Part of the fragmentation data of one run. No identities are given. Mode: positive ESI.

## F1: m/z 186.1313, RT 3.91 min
145.1057=100.0 186.1274=84.8 176.0804=51.7 177.1331=49.0 167.1001=40.7 181.1259=40.7 163.1128=40.0 117.0725=37.9 127.1472=37.9 141.1245=36.5 118.9816=33.8 127.0938=33.1 169.1956=32.4 175.0915=31.0

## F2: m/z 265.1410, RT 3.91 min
265.1398=100.0 235.0995=80.0 244.1006=48.1 123.0780=40.6 181.0883=38.1 213.1271=36.3 222.1906=36.3 147.1115=35.6 147.0125=35.0 200.0842=35.0 200.2560=34.4 229.0812=34.4 105.0770=32.5 231.0493=31.9

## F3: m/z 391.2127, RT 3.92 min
277.0952=100.0 389.1951=93.8 389.2213=90.1 373.2627=81.5 164.0883=79.0 167.0769=77.8 355.2213=76.5 175.0730=75.3 233.1123=74.1 168.0533=71.6 322.1004=71.6 382.6675=71.6 363.1989=70.4 197.0554=67.9

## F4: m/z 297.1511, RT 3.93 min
297.1536=100.0 99.0835=70.5 279.1395=51.5 211.0765=42.9 237.0942=41.0 212.0804=36.6 257.2470=32.8 181.0695=31.0 166.0648=29.5 213.0915=27.6 295.1658=27.6 145.0620=26.1 154.1357=25.8 159.0843=25.4

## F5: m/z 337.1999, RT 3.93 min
337.1986=100.0 335.1858=18.1 153.1046=8.1 335.2241=8.0 330.1472=7.3 319.2001=7.1 258.1270=6.9 165.0942=6.6 201.0903=6.5 249.1463=6.4 217.0821=6.3 151.1120=6.2 193.0058=6.2 218.0978=6.2

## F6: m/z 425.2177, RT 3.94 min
425.2174=100.0 225.1093=42.7 123.0404=35.7 209.0798=29.6 211.0914=29.3 423.2672=29.0 423.2045=25.3 423.1580=23.2 197.0748=21.9 423.2503=21.3 167.0665=20.4 217.1436=20.4 215.0869=19.8 295.0989=19.8

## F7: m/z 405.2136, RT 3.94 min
213.1119=100.0 387.2053=98.6 245.1334=86.6 231.1267=74.6 243.1189=73.9 403.2122=59.1 405.2178=59.1 214.1160=57.0 121.0988=54.9 178.1011=54.9 388.1969=51.4 369.1893=50.7 290.1964=47.9 157.0851=45.8

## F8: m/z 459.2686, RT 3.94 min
416.2650=100.0 417.2595=52.2 367.1252=45.4 459.2743=44.0 430.6790=42.0 233.0907=41.1 443.2341=38.6 229.1563=34.8 401.1269=34.8 87.0422=33.3 267.0958=32.9 397.3543=32.9 209.1191=32.4 441.1165=32.4

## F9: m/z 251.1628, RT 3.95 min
251.1613=100.0 230.0791=30.2 207.1092=29.4 194.1327=29.0 85.0676=24.8 205.0721=24.8 212.1054=24.8 191.1136=24.4 235.1801=24.0 169.1359=23.3 155.1032=22.5 169.1178=22.5 181.0801=22.1 209.1593=22.1

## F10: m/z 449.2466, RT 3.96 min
449.2498=100.0 431.2311=64.6 447.2367=60.7 172.1020=53.3 251.1614=45.4 447.2794=41.5 301.1604=41.0 391.2249=41.0 241.1090=31.9 377.2013=31.9 251.0818=30.1 273.0909=28.0 413.1992=28.0 223.0925=27.5

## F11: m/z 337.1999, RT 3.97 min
337.1995=100.0 335.1853=8.1 167.0697=5.0 136.0266=4.5 303.2260=4.3 165.0277=4.3 249.1479=4.2 135.0766=4.1 278.1494=4.0 299.1554=4.0 165.0584=3.9 318.8936=3.9 298.1117=3.8 307.1382=3.7

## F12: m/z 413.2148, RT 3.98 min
413.2151=100.0 134.0677=16.1 211.0951=15.6 379.2552=14.8 411.2437=12.1 213.1589=12.0 145.0979=11.8 177.1064=11.0 109.1011=10.8 369.1434=10.8 154.1208=10.7 286.1119=10.5 237.0870=10.2 197.1223=9.8

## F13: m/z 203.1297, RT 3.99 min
157.1199=100.0 203.1265=97.3 197.9671=83.8 171.0697=81.1 162.0424=77.1 200.0756=74.3 192.0917=72.9 182.0751=70.3 184.0921=70.3 144.9828=68.9 159.1195=66.2 139.0726=64.8 95.0833=63.5 185.1115=60.8

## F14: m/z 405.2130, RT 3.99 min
227.1279=100.0 387.2055=60.1 199.1011=42.6 217.1001=36.4 305.1593=35.5 97.1050=32.4 160.1303=30.7 261.1221=29.4 216.1389=28.5 244.1284=28.5 388.2155=28.5 263.1262=28.1 389.1808=27.6 213.1223=26.3

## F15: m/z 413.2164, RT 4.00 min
413.2149=100.0 411.2367=21.8 155.1071=16.2 305.1419=15.1 353.2386=15.1 267.1659=14.1 125.1020=13.6 252.2107=13.6 396.1887=13.4 153.0848=12.8 135.1159=12.6 337.1156=12.6 366.9631=12.6 311.2140=12.2

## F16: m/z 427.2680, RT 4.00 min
427.2663=100.0 425.2190=16.1 384.2884=11.2 317.0871=10.7 225.1400=9.9 407.2435=9.1 304.1554=8.9 391.2564=8.9 387.1378=8.8 125.0953=8.6 195.1156=8.6 402.1211=8.6 334.1295=8.5 383.3215=8.5

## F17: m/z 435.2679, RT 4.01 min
435.2664=100.0 433.1989=25.3 433.2508=17.9 417.2480=17.7 369.0668=15.9 143.1054=15.3 392.1190=14.9 319.1836=13.9 283.1169=13.3 99.0457=13.1 345.1064=12.7 418.1251=12.5 418.2757=12.5 263.1569=12.3

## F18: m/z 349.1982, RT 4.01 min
349.1967=100.0 211.1269=15.8 195.0627=14.9 177.1382=14.7 125.0978=14.5 131.0818=13.2 347.1058=12.9 149.0998=12.7 222.1488=12.7 183.0620=12.3 257.1590=12.3 338.6630=12.1 101.0643=11.8 164.0754=11.6

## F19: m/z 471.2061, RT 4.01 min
309.1466=100.0 469.2456=93.3 281.0412=56.7 308.1180=52.2 437.2043=50.7 179.1037=47.8 374.0962=47.8 87.0459=46.3 200.1347=44.8 204.0872=44.0 333.1698=44.0 338.1212=44.0 235.0992=43.3 211.0777=42.5

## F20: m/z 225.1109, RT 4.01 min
225.1096=100.0 185.0708=58.4 207.1866=44.7 172.0942=40.4 149.1363=37.9 113.9665=34.8 203.1614=34.8 162.1386=34.2 182.0885=34.2 188.9764=34.2 184.9896=33.5 165.9673=32.3 97.9653=31.7 147.0727=31.1

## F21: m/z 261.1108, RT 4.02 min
261.1138=100.0 241.0967=16.4 193.0417=15.4 174.0395=14.7 201.1157=13.6 258.1109=13.2 188.0446=13.0 228.1000=12.4 215.0605=11.9 242.1144=11.9 233.1078=11.7 151.0772=11.5 221.1107=10.4 139.0350=9.8

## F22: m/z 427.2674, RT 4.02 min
427.2655=100.0 425.2177=49.3 197.1111=25.9 425.2574=22.7 286.1052=21.1 335.2291=19.0 386.1673=18.2 137.0964=17.4 85.0704=16.9 251.0899=16.9 284.1594=16.6 144.9852=16.4 84.0510=16.1 167.1018=15.6

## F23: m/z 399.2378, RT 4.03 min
399.2325=100.0 397.2291=47.3 254.1836=29.8 363.1227=29.8 163.0700=29.5 342.1035=27.9 365.8965=27.9 235.1115=25.6 351.0771=25.6 371.7327=25.2 133.0970=24.0 146.1185=24.0 177.0932=24.0 214.1159=24.0

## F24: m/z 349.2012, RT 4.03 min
349.1989=100.0 294.2175=14.8 168.1177=12.6 304.1901=12.6 134.1069=11.9 157.1074=11.7 263.1714=11.7 315.2010=10.9 190.1300=10.7 331.2040=10.3 167.0639=10.2 209.1190=10.2 272.0691=10.2 195.1072=9.8

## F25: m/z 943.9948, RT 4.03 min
943.9866=100.0 913.6808=42.4 181.0882=35.9 939.2497=35.4 371.1519=34.4 431.1416=32.3 323.1261=31.3 241.0812=29.8 752.6044=29.8 191.0697=29.3 341.1471=29.3 540.3072=29.3 467.1200=28.8 546.2820=28.8

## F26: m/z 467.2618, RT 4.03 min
467.2642=100.0 465.2506=76.2 251.1272=61.2 465.2605=58.2 407.1935=48.9 265.1370=48.5 465.2077=48.5 293.1275=38.8 170.9994=33.0 309.1761=33.0 228.0429=32.2 147.0872=30.4 175.1124=30.4 324.0748=28.6

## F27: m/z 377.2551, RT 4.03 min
359.2439=100.0 217.1392=85.7 360.2444=44.2 137.0591=31.8 169.0868=29.5 125.1002=29.0 132.0909=29.0 283.1639=29.0 348.2339=28.6 151.1115=28.1 95.0464=27.2 239.0584=26.7 339.2640=26.7 240.0441=26.3

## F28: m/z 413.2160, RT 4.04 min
413.2149=100.0 411.2006=30.6 411.2322=30.2 365.2420=29.4 395.2584=29.4 341.9342=28.1 127.0730=27.7 333.2304=27.2 169.1178=26.4 397.2233=26.4 277.0916=26.0 233.0804=25.5 245.1503=25.5 301.1881=25.5

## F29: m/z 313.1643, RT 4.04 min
313.1624=100.0 212.2026=21.8 149.0596=14.1 273.1535=9.2 311.1790=7.2 183.0540=6.9 139.1208=6.6 201.0339=6.3 295.1332=5.8 99.0775=5.7 293.1952=5.6 155.9869=5.5 276.2032=5.5 297.1641=5.4

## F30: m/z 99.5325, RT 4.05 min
88.0050=100.0 79.0216=54.8 77.9988=50.4 88.0272=45.2 97.0064=44.4 78.9968=32.6

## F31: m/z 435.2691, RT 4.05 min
435.2684=100.0 433.2505=23.9 433.2163=15.7 349.1966=9.2 431.8280=7.9 188.0966=7.8 417.2210=7.8 414.0818=7.5 168.0584=7.4 317.1688=7.0 277.1580=6.9 311.1263=6.9 357.2006=6.8 181.0507=6.6

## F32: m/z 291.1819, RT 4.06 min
273.1700=100.0 199.1327=61.9 125.0947=60.7 217.1434=47.0 107.0901=43.5 230.0641=43.5 172.0786=42.8 227.1292=41.7 209.0932=39.3 97.1025=38.1 143.1055=37.5 194.0940=37.5 281.1315=37.5 135.0813=35.1

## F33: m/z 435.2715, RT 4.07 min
435.2729=100.0 433.2507=20.3 281.1418=16.1 433.2025=15.3 261.0967=12.7 397.1684=11.1 251.1266=10.8 317.1372=10.0 227.1286=9.7 319.1518=9.4 389.2520=9.4 225.1433=9.0 153.0580=8.9 174.0660=8.9

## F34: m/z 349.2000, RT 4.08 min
349.1967=100.0 347.1956=22.0 295.0720=14.2 260.1071=13.8 166.0163=13.6 184.0815=12.8 222.1462=12.1 331.1935=12.1 225.1612=11.9 333.2111=11.7 123.0428=11.5 93.0758=11.3 133.0650=11.3 199.0300=11.3

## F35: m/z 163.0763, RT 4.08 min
163.0771=100.0 105.0342=27.8 97.9871=15.5 121.0946=15.1 145.1057=13.4 103.0489=13.2 122.0425=12.2 123.0494=12.2 155.0762=11.8 125.0109=11.1 104.9200=10.9 131.0524=10.9 125.9785=8.9

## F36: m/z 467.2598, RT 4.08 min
465.2496=100.0 467.2589=94.2 223.0935=34.9 251.1260=32.9 261.1147=31.8 125.1000=29.5 385.1127=27.1 304.1315=26.7 95.0465=24.8 209.0819=24.4 245.0563=24.4 268.1184=24.0 109.0576=23.3 255.1082=22.1

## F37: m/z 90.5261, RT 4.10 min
88.0233=100.0 79.0170=71.3 87.9999=46.9 88.0964=43.5 88.0542=29.6

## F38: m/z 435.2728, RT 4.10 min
435.2676=100.0 433.2563=20.8 392.1707=11.1 117.0380=10.6 319.1512=10.6 392.0525=9.6 264.0506=8.9 222.9805=8.8 302.1978=8.8 176.0831=8.6 261.1094=8.6 281.1419=8.6 418.2653=8.5 419.2373=8.5

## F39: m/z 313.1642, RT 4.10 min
313.1639=100.0 277.2178=74.6 239.0956=67.2 85.1017=56.5 131.0706=54.9 248.0625=54.1 192.0450=53.3 251.1407=51.7 149.0629=50.8 107.0879=48.4 293.2161=48.4 85.0631=47.5 174.0949=47.5 239.1940=47.5

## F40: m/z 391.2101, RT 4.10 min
391.2088=100.0 222.0928=13.1 237.0933=11.3 121.1033=10.8 307.1689=10.6 167.1078=10.5 123.0405=10.3 291.1637=10.3 261.1609=10.1 150.0273=9.9 292.2208=9.9 149.0261=9.8 229.1415=9.8 145.1028=9.6

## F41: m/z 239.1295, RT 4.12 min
163.0748=100.0 105.0347=64.4 164.0762=32.5 145.1074=26.7 117.0594=23.6 172.0237=20.6 106.0338=19.6 231.1186=18.7 117.0918=17.8 95.0813=17.5 82.9815=17.2 138.0605=15.3 99.1170=15.0 239.1319=14.4

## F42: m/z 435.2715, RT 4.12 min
435.2690=100.0 433.2569=37.0 245.1349=25.1 209.0815=20.1 433.2172=19.7 349.1815=15.9 107.0857=15.5 200.0473=15.5 261.1026=15.5 417.2709=15.5 227.1271=14.8 99.0834=14.5 247.1758=14.5 218.1741=14.3

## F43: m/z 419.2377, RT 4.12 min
401.2170=100.0 213.1083=82.2 419.2397=78.0 171.0998=74.4 227.1263=54.3 383.2055=48.2 231.1250=45.6 245.1366=44.3 189.1098=40.5 261.1088=36.3 157.0857=34.3 228.1260=33.7 399.1652=25.9 286.1308=24.3

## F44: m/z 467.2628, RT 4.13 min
465.2474=100.0 465.2780=63.6 351.1814=62.2 251.1252=52.1 209.1304=40.7 447.2466=33.5 265.1444=32.1 465.1572=31.1 110.1074=30.6 253.0330=29.2 93.0660=28.7 117.0551=28.7 143.1063=28.7 195.1210=27.7

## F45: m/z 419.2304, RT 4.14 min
245.1378=100.0 227.1263=69.6 213.1120=65.1 401.2166=63.6 231.1225=60.6 157.0888=34.1 329.1565=34.1 111.0807=27.7 383.2106=24.8 129.0554=24.6 171.1021=21.5 177.0587=21.1 219.1216=20.7 201.1123=20.3

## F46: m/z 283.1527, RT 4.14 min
283.1519=100.0 247.1633=15.4 243.2305=13.5 221.1622=12.6 135.0835=11.1 169.0893=10.9 81.0692=10.4 179.0292=9.8 98.1032=9.6 261.1413=9.6 191.0669=9.5 243.0319=9.5 261.2442=9.5 281.1880=9.5

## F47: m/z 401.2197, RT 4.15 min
401.2169=100.0 312.1873=62.3 97.1005=60.1 263.0778=57.5 125.0945=52.1 95.0852=40.4 313.0599=38.3 238.1115=37.2 175.1124=36.7 151.0805=36.2 289.1056=35.6 399.2488=35.6 167.0716=35.1 207.1436=35.1

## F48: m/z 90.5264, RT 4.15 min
79.0175=100.0 88.5264=61.3 90.5225=50.0 87.0032=49.2

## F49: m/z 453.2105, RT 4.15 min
453.2101=100.0 451.2652=50.1 265.1019=17.9 433.2596=17.7 451.1913=15.5 209.0775=15.1 109.1011=14.0 301.0983=10.3 427.6567=9.5 228.1421=9.2 319.1850=9.2 263.1326=8.9 335.0833=8.5 122.0973=8.2

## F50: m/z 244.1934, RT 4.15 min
226.1807=100.0 198.1883=45.4 163.1479=23.7 121.1032=18.9 192.0613=18.3 123.1221=18.0 225.1449=17.4 143.9972=16.9 157.0500=16.9 227.1799=16.9 224.1079=16.3 186.1581=16.0 142.1238=15.4 173.0511=15.4

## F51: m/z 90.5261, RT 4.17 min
88.0229=100.0 79.0187=57.4 81.4513=18.3

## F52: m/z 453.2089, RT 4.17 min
453.2102=100.0 451.2668=68.3 451.2185=25.4 433.2631=14.1 209.0750=12.5 335.1862=12.4 163.0852=9.0 265.1023=8.1 183.0969=7.7 133.0809=7.6 349.0773=7.3 168.0712=7.1 251.0299=7.1 309.1564=7.0

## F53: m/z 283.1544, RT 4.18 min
283.1545=100.0 163.0827=52.2 95.0502=47.8 165.0507=44.9 191.0036=44.2 267.1314=43.5 89.0590=42.7 141.1598=42.0 171.0696=41.3 225.1608=41.3 201.0451=39.8 205.1918=39.8 153.0872=39.1 211.1297=39.1

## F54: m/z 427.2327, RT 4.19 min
427.2325=100.0 211.0975=13.4 425.2472=11.2 268.1340=10.3 171.0987=10.2 183.1037=9.0 227.1299=8.1 217.1391=8.0 218.1437=7.3 311.2171=6.1 305.1415=6.0 159.0715=5.9 384.1982=5.9 419.7907=5.8

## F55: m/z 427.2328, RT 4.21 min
427.2298=100.0 425.2469=16.8 217.1409=8.7 239.1262=6.9 211.0901=6.3 233.1137=5.6 209.1246=4.7 102.0732=4.5 240.1233=4.5 243.0566=4.4 366.0714=4.3 202.1046=4.1 125.1074=3.9 168.0815=3.9

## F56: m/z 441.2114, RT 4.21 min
441.2094=100.0 439.2295=9.4 439.2671=7.4 350.1005=6.2 422.6611=5.7 197.0775=5.4 347.2020=5.4 400.6615=5.3 257.1365=5.2 397.2151=5.2 127.0730=5.1 201.0873=4.9 361.2249=4.9 349.1925=4.8

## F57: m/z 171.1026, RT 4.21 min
171.1046=100.0 125.0952=38.6 135.0781=31.8 99.0444=31.0 101.0232=30.2 107.0831=26.6 126.0989=20.4 111.0444=16.8 99.0021=16.0 75.0444=15.5 143.0648=15.2 143.9947=14.9 97.1037=14.7 93.0690=14.4

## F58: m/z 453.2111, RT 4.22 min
453.2110=100.0 451.2680=69.4 209.0770=23.1 295.0337=13.8 351.1832=13.8 404.1107=12.9 326.1307=12.5 265.0471=12.1 206.1793=11.8 99.0453=11.6 134.1091=11.6 135.1181=11.2 193.0886=11.0 196.0980=11.0

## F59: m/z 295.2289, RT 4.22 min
151.1114=100.0 135.1126=98.1 277.2126=98.1 180.0851=73.1 162.1385=69.2 278.2256=68.3 275.9728=61.5 133.0992=59.6 171.0992=59.6 233.1562=59.6 279.2037=59.6 175.1123=56.7 189.1049=56.7 111.0449=55.8

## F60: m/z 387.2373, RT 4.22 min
385.2108=100.0 227.0574=96.0 385.2643=91.1 255.1140=80.2 295.2243=69.3 176.0986=68.3 97.1063=67.3 125.0618=65.3 255.2252=64.3 385.1742=62.4 107.0856=61.4 221.1117=61.4 383.2044=61.4 81.0673=60.4

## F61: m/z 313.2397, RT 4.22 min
277.2124=100.0 109.0989=73.6 295.2278=70.8 165.1299=67.4 293.2077=57.6 149.0633=50.0 113.1097=48.6 173.1194=47.2 234.0719=47.2 156.1807=46.5 125.1019=45.8 153.0527=45.1 183.0834=45.1 304.1031=44.4

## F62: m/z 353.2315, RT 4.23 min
353.2282=100.0 351.1687=10.8 346.1574=8.0 336.1883=7.8 181.0802=7.4 125.0598=7.3 227.1333=7.2 298.0843=7.2 255.1461=7.0 209.0501=6.9 235.1635=6.8 173.1324=6.2 211.0865=6.2 216.1243=6.2

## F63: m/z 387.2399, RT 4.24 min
387.2374=100.0 369.2256=40.8 385.2526=39.3 107.0899=34.0 179.0639=33.5 261.1607=32.5 135.0851=30.6 283.0870=30.6 275.2066=29.1 336.0898=29.1 109.1058=28.1 153.0578=28.1 195.0972=28.1 233.1156=28.1

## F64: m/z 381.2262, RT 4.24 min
381.2226=100.0 379.2476=30.5 265.1426=14.8 109.0928=12.0 135.1090=12.0 379.2124=12.0 107.0569=11.8 211.1068=11.8 153.0923=11.6 171.1062=11.6 267.1935=11.2 293.1765=11.2 148.0859=11.0 206.8860=11.0

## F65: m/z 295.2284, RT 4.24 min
295.2250=100.0 277.2110=95.2 279.2393=91.7 138.1237=86.9 235.1726=82.2 145.1004=76.2 163.1235=73.8 232.1901=71.4 189.1140=70.2 235.1268=69.1 263.0876=67.9 278.1695=67.9 282.1000=64.3 167.0126=63.1

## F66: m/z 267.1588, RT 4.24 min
267.1557=100.0 256.1261=30.2 215.0975=26.9 248.1219=26.9 229.0690=25.6 185.0818=24.4 185.1278=24.4 125.0932=24.0 259.1513=24.0 242.8025=22.3 255.0888=22.3 249.1547=21.4 249.1794=21.4 255.1174=21.0

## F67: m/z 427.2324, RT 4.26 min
427.2295=100.0 425.2554=17.7 425.2150=11.4 177.0588=6.4 306.1650=6.2 381.2710=5.3 137.0918=5.2 226.1027=5.2 95.0910=4.5 212.0157=4.5 223.1438=4.5 221.1149=4.4 273.0878=4.3 369.1948=4.3

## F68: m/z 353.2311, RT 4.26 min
353.2335=100.0 273.2029=15.1 165.0891=14.7 141.1670=14.4 313.1974=13.5 312.2261=13.3 211.1270=12.6 95.0542=12.4 351.1630=11.5 143.0864=11.1 269.1619=11.1 295.1469=11.1 260.0619=10.8 149.1315=10.6

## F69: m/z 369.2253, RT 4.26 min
160.0598=100.0 260.0940=70.0 171.1505=68.9 178.0480=68.9 123.0426=62.2 173.0538=61.1 332.1717=60.0 143.1102=58.9 221.1327=57.8 223.0932=57.8 351.2115=57.8 181.0480=55.6 309.1671=54.4 331.1279=54.4

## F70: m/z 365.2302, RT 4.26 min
365.2298=100.0 208.1073=36.2 363.1829=21.0 194.0939=18.9 228.0851=17.0 273.1864=17.0 234.1452=16.2 258.0963=15.4 309.2441=15.4 303.1671=15.2 169.0842=14.9 179.0026=14.9 251.1657=14.6 90.9775=14.1

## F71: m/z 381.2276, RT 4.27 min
265.1381=100.0 379.2355=73.4 149.1412=47.6 225.1700=43.5 177.0006=40.1 184.0462=40.1 241.1060=38.8 247.1947=38.8 365.2345=35.4 379.2059=35.4 114.0919=34.7 253.1472=34.7 221.1090=34.0 177.1224=33.3

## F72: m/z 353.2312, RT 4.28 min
351.2156=100.0 253.1066=55.0 83.0872=51.9 95.0503=48.8 311.1262=48.8 319.0500=48.0 119.0879=46.5 322.1359=46.5 247.1352=45.7 109.1094=42.6 171.1192=42.6 175.1071=36.4 351.2524=36.4 277.1479=34.1

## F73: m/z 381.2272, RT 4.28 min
381.2230=100.0 323.2001=40.5 265.1403=33.4 379.2065=29.9 323.2334=22.6 232.0607=22.0 225.0773=21.7 123.0426=18.8 225.1102=18.8 309.1740=18.8 127.0753=18.5 162.0728=18.2 320.1921=17.8 261.1767=17.5

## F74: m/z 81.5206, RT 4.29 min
79.0153=100.0 79.5319=31.0

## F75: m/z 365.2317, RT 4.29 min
365.2287=100.0 363.1788=36.0 363.2106=25.6 222.0984=20.3 309.1180=19.0 325.3515=17.9 99.0438=17.3 219.1512=16.8 275.1966=15.9 160.9978=15.7 155.1056=15.1 217.2169=15.1 301.0983=14.8 163.0726=14.6

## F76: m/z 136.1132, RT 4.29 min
136.1130=100.0 109.0657=26.8 94.9455=24.5 115.0206=17.7 117.9613=14.7

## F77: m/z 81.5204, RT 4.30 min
79.0183=100.0 79.4220=16.3 79.4450=12.1

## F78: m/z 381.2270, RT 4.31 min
381.2273=100.0 379.2072=67.6 365.2272=53.4 265.1451=40.7 372.2053=38.7 125.0666=38.2 93.0720=36.3 180.1068=32.3 193.1249=32.3 194.1108=30.4 125.0977=29.9 279.0733=29.4 100.0447=28.4 161.1344=27.9

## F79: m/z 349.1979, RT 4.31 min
349.2018=100.0 81.0693=62.3 347.1824=55.1 145.0214=47.8 258.1560=44.2 293.2491=42.8 293.2253=39.9 291.2079=39.1 307.2588=39.1 107.0508=36.3 174.0923=36.3 181.0830=36.3 292.1630=36.3 333.1920=36.3

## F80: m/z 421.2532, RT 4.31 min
419.2354=100.0 421.2548=50.5 147.0802=23.6 197.0192=18.4 134.1001=15.5 406.9049=15.5 277.2145=14.4 401.2202=14.4 352.2196=13.4 259.1451=12.9 245.0905=12.7 392.7346=12.5 227.1215=12.3 323.1516=12.1

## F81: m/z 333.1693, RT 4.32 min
333.1737=100.0 137.0602=93.9 167.0684=72.5 153.0900=64.3 263.1169=63.3 331.1463=62.2 197.1505=61.2 199.1531=61.2 266.0952=61.2 123.0450=59.2 225.0806=59.2 168.0741=56.1 316.1845=56.1 173.0697=55.1

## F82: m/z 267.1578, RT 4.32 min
267.1563=100.0 145.1004=28.4 163.0524=19.0 180.0881=18.2 171.1220=17.2 245.1403=17.2 240.0073=16.9 227.0585=16.7 107.0900=15.9 123.0847=15.9 236.0893=15.4 109.1012=14.6 121.1055=14.3 153.1244=13.5

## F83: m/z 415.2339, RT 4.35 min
415.2337=100.0 125.0965=33.4 189.1118=20.5 171.1009=18.8 181.0494=11.3 97.1029=10.1 228.1282=9.2 397.2134=9.2 398.2156=9.1 237.0655=8.7 157.0825=7.5 413.1872=7.5 301.1398=7.2 93.0718=7.0

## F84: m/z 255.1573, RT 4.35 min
236.0956=100.0 255.1582=63.1 209.1165=55.9 245.1067=36.3 227.0568=34.3 191.9841=22.5 224.1139=22.2 97.0671=21.2 149.0950=21.2 234.1154=19.6 242.0277=18.3 111.0827=18.0 103.0750=17.7 129.0505=17.7

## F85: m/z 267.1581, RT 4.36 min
111.1142=100.0 236.0991=100.0 209.0471=98.5 225.1281=94.1 236.0706=89.6 194.1549=85.1 130.9998=80.6 249.1448=80.6 233.1473=77.6 181.1283=76.1 215.1802=74.6 214.1159=70.2 256.1037=70.2 99.0438=65.7

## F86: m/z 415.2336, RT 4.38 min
415.2350=100.0 227.1284=32.4 171.1030=16.7 221.0824=15.5 395.2493=14.5 159.1145=14.1 413.3907=13.9 125.0930=12.9 189.0833=12.9 299.2297=12.7 353.1761=12.7 380.2419=12.0 189.1106=11.8 225.1103=11.8

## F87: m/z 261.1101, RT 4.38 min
261.1117=100.0 227.0566=33.8 250.0567=20.5 224.1021=18.5 259.0904=16.9 97.1084=14.3 239.1447=14.3 235.1787=11.0 182.0403=7.1 212.8918=2.9

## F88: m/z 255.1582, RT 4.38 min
236.1009=100.0 233.1292=44.3 199.1450=41.6 217.1399=41.6 86.0720=40.9 163.1133=39.6 246.1352=39.6 219.1396=38.9 99.0398=37.6 208.1389=35.6 237.2189=35.6 95.0891=34.2 216.0980=34.2 209.1160=33.5

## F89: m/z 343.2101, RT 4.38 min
343.2089=100.0 153.0972=23.4 273.1086=20.6 341.1893=12.8 195.0907=11.9 236.1503=11.8 197.0414=11.4 246.0915=11.4 297.1688=11.2 155.1109=11.1 320.6625=10.7 130.1221=10.4 155.0661=10.4 285.1198=10.4

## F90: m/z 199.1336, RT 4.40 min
135.0814=100.0 176.9795=66.1 164.0425=65.1 117.0746=62.4 166.0573=58.7 125.0929=57.8 140.9992=52.3 172.1362=52.3 184.0922=51.4 125.1199=50.4 171.1324=50.4 111.0430=47.7 138.9836=47.7 163.1083=46.8

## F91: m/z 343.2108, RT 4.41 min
343.2112=100.0 187.1399=27.0 125.1030=22.1 140.1073=22.1 341.2814=22.1 208.1333=21.1 171.1098=20.5 236.9922=20.5 135.1207=20.1 139.0751=19.8 246.9978=19.8 255.0890=19.5 105.0407=18.8 209.0387=18.8

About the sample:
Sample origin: Homo sapiens
Acquired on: maXis
Method: maXis Impact, ESI positive
Time: 4 months after first collection (Time2)
Material: phone surface swab
Extract: ethanol-water (1:1)
Title: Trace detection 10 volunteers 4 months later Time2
